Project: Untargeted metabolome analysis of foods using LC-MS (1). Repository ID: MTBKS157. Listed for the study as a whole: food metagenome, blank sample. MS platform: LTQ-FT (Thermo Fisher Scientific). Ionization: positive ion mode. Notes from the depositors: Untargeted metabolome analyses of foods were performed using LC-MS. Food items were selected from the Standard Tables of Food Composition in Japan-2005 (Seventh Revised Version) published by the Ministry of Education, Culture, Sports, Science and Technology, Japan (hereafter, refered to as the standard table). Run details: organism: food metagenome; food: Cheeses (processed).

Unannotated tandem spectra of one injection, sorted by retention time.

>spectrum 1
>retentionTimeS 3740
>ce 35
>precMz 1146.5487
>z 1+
628.441   0.08
629.453   0.09
657.407   0.07
757.490   0.08
758.474   0.18
829.508   0.12
854.700   0.14
855.561   0.34
856.625   0.11
882.646   0.34
883.544   0.83
884.486   0.22
901.547   0.09
954.595   0.19
955.585   0.06
982.596   0.23
983.542   0.06
999.569   0.18
1000.620   1.00
1001.665   0.29
1129.602   0.10
1130.651   0.06
END

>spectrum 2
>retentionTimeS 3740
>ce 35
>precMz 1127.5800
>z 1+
492.318   0.48
559.309   0.50
635.183   0.21
673.157   0.15
736.488   1.00
737.563   0.21
782.637   0.49
788.578   0.52
793.673   0.32
807.692   0.24
862.648   0.51
961.475   0.99
997.945   0.56
1011.738   0.47
1023.652   0.24
1027.956   0.52
1029.023   0.38
1030.057   0.41
1034.684   0.21
1068.628   0.66
1074.107   0.86
1082.342   0.16
END

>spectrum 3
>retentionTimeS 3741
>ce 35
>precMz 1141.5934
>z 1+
515.933   0.11
746.563   0.67
821.397   0.69
850.446   0.33
1113.965   1.00
END

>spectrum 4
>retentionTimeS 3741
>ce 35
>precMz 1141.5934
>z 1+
366.763   0.08
469.271   0.14
569.996   0.13
628.511   0.10
634.256   0.11
677.558   0.12
724.972   0.12
725.607   0.38
735.443   1.00
745.051   0.09
769.388   0.22
773.206   0.11
806.327   0.44
854.582   0.16
958.964   0.59
959.577   0.09
972.675   0.26
997.637   0.17
1073.008   0.10
1100.756   0.16
1124.548   0.46
1125.315   0.09
END

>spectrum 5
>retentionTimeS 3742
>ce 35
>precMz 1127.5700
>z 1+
536.288   0.41
578.246   0.29
692.959   0.53
697.445   0.28
719.610   0.16
742.582   0.58
766.330   0.23
768.519   0.44
769.330   0.20
776.880   0.41
787.613   0.60
788.645   0.28
854.857   0.39
899.500   0.09
960.623   0.76
962.646   0.52
979.193   0.42
1015.967   0.30
1069.330   1.00
1094.838   0.62
END

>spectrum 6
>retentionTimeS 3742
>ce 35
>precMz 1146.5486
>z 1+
628.458   0.10
629.449   0.16
757.451   0.10
758.456   0.15
759.476   0.06
829.536   0.10
854.702   0.18
855.572   0.39
856.573   0.10
882.491   0.30
883.495   0.95
884.603   0.27
901.554   0.09
954.569   0.18
955.622   0.07
981.962   0.10
982.635   0.18
999.696   0.27
1000.624   1.00
1001.593   0.41
1129.652   0.12
1130.614   0.06
END

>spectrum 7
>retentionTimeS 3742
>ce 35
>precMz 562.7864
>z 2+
166.072   0.05
318.993   0.07
319.997   0.08
390.089   0.11
391.063   0.14
392.149   0.07
454.046   0.08
480.499   0.07
481.166   0.40
735.548   0.14
736.519   0.24
737.432   0.19
806.452   0.08
807.478   0.23
808.418   0.30
861.443   0.05
862.261   0.08
907.479   0.05
959.523   0.06
960.388   0.33
961.309   1.00
962.350   0.04
END

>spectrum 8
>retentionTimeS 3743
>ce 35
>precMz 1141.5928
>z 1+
451.014   0.10
626.629   0.12
634.132   0.13
663.646   0.13
717.592   0.20
718.467   0.13
735.328   1.00
769.377   0.12
786.202   0.12
795.338   0.18
806.402   0.40
859.596   0.20
861.583   0.17
925.613   0.14
959.581   0.57
969.415   0.33
982.929   0.11
997.589   0.41
1090.673   0.13
1093.258   0.26
1106.517   0.11
1124.246   0.43
END

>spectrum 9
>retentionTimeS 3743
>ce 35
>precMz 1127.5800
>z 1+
604.293   0.13
697.299   0.12
730.702   0.93
825.629   0.33
889.072   0.11
910.199   0.34
917.094   0.27
955.623   0.30
964.663   0.08
989.427   0.10
1009.524   0.09
1069.459   0.18
1074.113   1.00
1083.631   0.14
1110.325   0.91
END

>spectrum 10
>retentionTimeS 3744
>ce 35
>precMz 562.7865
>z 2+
166.027   0.07
319.106   0.14
320.050   0.10
390.155   0.18
391.069   0.22
392.217   0.07
454.117   0.06
481.080   0.55
492.342   0.06
572.468   0.06
735.455   0.14
736.526   0.29
737.445   0.28
806.484   0.07
807.477   0.31
808.496   0.42
861.446   0.05
862.321   0.08
959.772   0.16
960.533   0.61
961.355   1.00
962.398   0.08
END

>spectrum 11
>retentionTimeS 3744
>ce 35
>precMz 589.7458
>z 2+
457.081   0.08
457.705   0.57
458.400   0.07
491.347   0.07
492.498   0.07
493.635   0.23
494.362   0.07
506.333   0.11
507.284   0.46
507.948   0.19
567.175   0.14
567.807   0.16
581.169   0.13
688.348   0.13
689.179   0.06
789.297   0.06
914.451   0.62
915.499   0.15
1011.553   0.08
1012.551   0.18
1013.431   1.00
1014.574   0.28
END

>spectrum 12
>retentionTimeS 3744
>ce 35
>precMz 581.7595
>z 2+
422.995   0.03
435.996   0.72
449.820   1.00
450.440   0.22
459.019   0.11
485.425   0.11
499.436   0.26
508.524   0.54
573.105   0.32
690.415   0.06
773.558   0.03
898.474   0.08
899.445   0.03
997.475   0.05
998.431   0.03
END

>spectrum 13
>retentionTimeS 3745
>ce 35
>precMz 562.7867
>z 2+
165.958   0.07
319.032   0.14
320.149   0.10
321.255   0.05
390.092   0.27
391.046   0.26
392.258   0.07
454.173   0.07
480.469   0.16
481.156   0.31
735.515   0.16
736.484   0.39
737.393   0.32
806.414   0.15
807.531   0.34
808.467   0.32
861.293   0.10
862.243   0.06
959.511   0.16
960.461   0.82
961.404   1.00
962.424   0.06
END

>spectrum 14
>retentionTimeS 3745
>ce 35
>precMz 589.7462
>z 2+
443.945   0.10
457.067   0.09
457.881   0.72
491.326   0.11
492.754   0.12
493.584   0.22
506.658   0.08
507.476   0.66
567.284   0.31
567.931   0.23
581.049   0.18
688.225   0.20
789.343   0.07
912.599   0.04
913.517   0.06
914.431   0.88
915.529   0.29
986.459   0.05
1011.449   0.11
1012.673   0.26
1013.483   1.00
1014.433   0.45
END

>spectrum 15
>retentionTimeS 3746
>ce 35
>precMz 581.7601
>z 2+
436.003   0.55
449.942   1.00
458.983   0.08
485.542   0.07
499.275   0.18
499.893   0.05
508.341   0.38
508.965   0.11
573.085   0.25
690.443   0.04
773.538   0.02
898.371   0.04
899.551   0.02
997.460   0.03
END

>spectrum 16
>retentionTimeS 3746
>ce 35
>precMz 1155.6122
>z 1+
538.403   0.21
825.396   0.30
968.607   0.16
969.869   1.00
997.568   0.10
END

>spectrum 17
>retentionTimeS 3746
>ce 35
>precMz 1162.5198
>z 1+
644.417   0.06
672.398   0.06
690.369   0.08
725.440   0.06
769.424   0.18
773.462   0.14
786.408   0.05
787.458   0.11
844.531   0.10
870.424   0.39
898.437   0.84
916.345   0.10
943.635   0.08
969.525   0.28
997.511   0.60
1015.513   0.90
1016.470   0.04
1090.604   0.04
1100.566   0.04
1116.578   0.04
1118.483   0.05
1144.567   1.00
END

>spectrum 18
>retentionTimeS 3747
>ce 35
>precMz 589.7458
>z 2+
443.739   0.09
457.673   0.56
458.279   0.12
491.348   0.08
493.419   0.28
507.128   0.51
507.803   0.11
532.014   0.04
567.424   0.43
581.025   0.16
660.367   0.04
688.227   0.14
789.412   0.08
912.408   0.06
913.488   0.07
914.408   0.66
915.385   0.20
986.357   0.05
1011.404   0.08
1012.653   0.31
1013.468   1.00
1014.474   0.32
END

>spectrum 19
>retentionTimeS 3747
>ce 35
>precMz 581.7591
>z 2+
385.316   0.03
422.833   0.02
435.953   0.61
449.918   1.00
458.861   0.06
485.430   0.06
499.486   0.22
508.478   0.41
572.896   0.16
573.514   0.10
690.331   0.04
773.528   0.02
898.401   0.06
899.484   0.02
997.309   0.03
END

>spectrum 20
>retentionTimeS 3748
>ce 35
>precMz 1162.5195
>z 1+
644.312   0.05
672.417   0.08
690.492   0.06
725.333   0.04
769.344   0.14
773.485   0.20
786.602   0.02
787.447   0.10
844.495   0.08
870.539   0.30
898.416   0.74
916.569   0.11
943.505   0.06
969.571   0.30
997.594   0.67
1015.589   0.81
1090.607   0.04
1100.725   0.04
1116.519   0.05
1118.685   0.04
1126.542   0.05
1144.564   1.00
END

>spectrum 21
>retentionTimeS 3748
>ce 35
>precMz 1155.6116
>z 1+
962.727   0.22
990.629   0.17
1094.655   0.47
1096.281   0.46
1133.954   1.00
1137.200   0.12
END

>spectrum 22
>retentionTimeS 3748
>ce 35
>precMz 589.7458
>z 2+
444.048   0.09
457.894   0.71
458.853   0.06
491.299   0.12
492.233   0.05
493.466   0.30
494.351   0.06
507.261   0.65
508.010   0.22
567.647   0.31
581.013   0.18
688.193   0.18
689.353   0.08
789.414   0.08
913.118   0.06
914.382   0.65
915.367   0.29
916.390   0.11
1012.459   0.10
1013.431   1.00
1014.507   0.56
1015.545   0.21
END

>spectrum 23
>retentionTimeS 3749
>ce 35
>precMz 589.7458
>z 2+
457.699   0.57
458.518   0.31
491.380   0.08
493.269   0.20
494.108   0.15
507.384   0.74
508.358   0.06
567.444   0.41
581.020   0.20
581.862   0.05
688.285   0.14
689.380   0.06
789.456   0.10
860.563   0.06
914.390   0.70
915.336   0.30
916.446   0.14
987.367   0.06
1012.312   0.11
1013.464   1.00
1014.517   0.55
1015.586   0.20
END

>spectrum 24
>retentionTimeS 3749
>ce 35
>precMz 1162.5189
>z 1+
644.470   0.04
672.239   0.06
690.470   0.07
725.452   0.04
755.614   0.04
769.579   0.08
773.445   0.20
787.459   0.14
844.496   0.09
870.496   0.34
898.451   0.70
916.586   0.07
943.447   0.04
969.496   0.25
997.524   0.70
1015.537   0.70
1072.690   0.04
1100.569   0.06
1116.534   0.03
1118.348   0.04
1126.554   0.05
1144.648   1.00
END

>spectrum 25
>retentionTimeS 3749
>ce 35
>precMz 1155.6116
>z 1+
352.875   0.13
422.821   0.19
655.084   0.35
862.381   0.42
911.156   0.13
968.192   1.00
990.602   0.21
1083.356   0.70
1111.635   0.15
1125.696   0.44
1145.496   0.29
END

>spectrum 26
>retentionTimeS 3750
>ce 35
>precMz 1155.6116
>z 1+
431.392   0.08
583.312   0.25
654.350   0.34
682.368   1.00
759.291   0.11
779.423   0.30
793.784   0.20
811.576   0.20
834.214   0.73
960.051   0.28
963.697   0.15
1007.724   0.66
1073.352   0.71
1087.639   0.11
1132.007   0.91
1139.690   0.32
END

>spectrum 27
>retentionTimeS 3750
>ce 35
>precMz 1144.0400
362.215   0.04
491.242   0.15
562.509   0.04
568.276   0.09
570.352   0.07
578.229   0.07
600.360   0.04
698.637   0.04
725.353   0.15
735.397   1.00
736.233   0.06
769.305   0.16
773.359   0.04
786.500   0.05
787.302   0.20
806.459   0.29
880.569   0.03
905.397   0.06
959.390   0.45
997.624   0.18
1124.052   0.28
1126.473   0.09
END

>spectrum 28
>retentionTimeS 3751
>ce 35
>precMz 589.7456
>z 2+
443.663   0.07
444.684   0.04
457.912   0.74
491.277   0.08
493.579   0.22
494.528   0.05
507.457   0.77
567.195   0.21
567.913   0.26
580.994   0.13
688.246   0.14
689.339   0.04
789.204   0.08
913.740   0.09
914.414   0.54
915.378   0.26
916.463   0.08
986.199   0.04
1012.624   0.19
1013.501   1.00
1014.467   0.52
1015.553   0.17
END

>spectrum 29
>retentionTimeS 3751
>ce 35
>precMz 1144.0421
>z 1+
491.225   0.08
570.444   0.04
578.318   0.06
697.300   0.05
725.452   0.15
735.448   1.00
769.397   0.06
773.606   0.04
786.839   0.07
787.564   0.11
806.634   0.09
860.326   0.10
898.247   0.10
958.452   0.04
959.279   0.23
960.594   0.07
969.490   0.11
997.573   0.26
1100.671   0.04
1124.240   0.53
1125.263   0.04
1126.654   0.15
END

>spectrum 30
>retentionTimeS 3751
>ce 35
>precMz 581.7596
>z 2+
422.809   0.02
435.997   0.82
436.917   0.07
449.787   1.00
450.415   0.53
458.895   0.05
459.570   0.03
485.264   0.08
486.088   0.03
499.352   0.20
500.204   0.04
508.304   0.49
508.994   0.29
572.972   0.28
573.658   0.12
690.397   0.06
898.539   0.08
899.674   0.03
997.589   0.05
1016.624   0.02
END
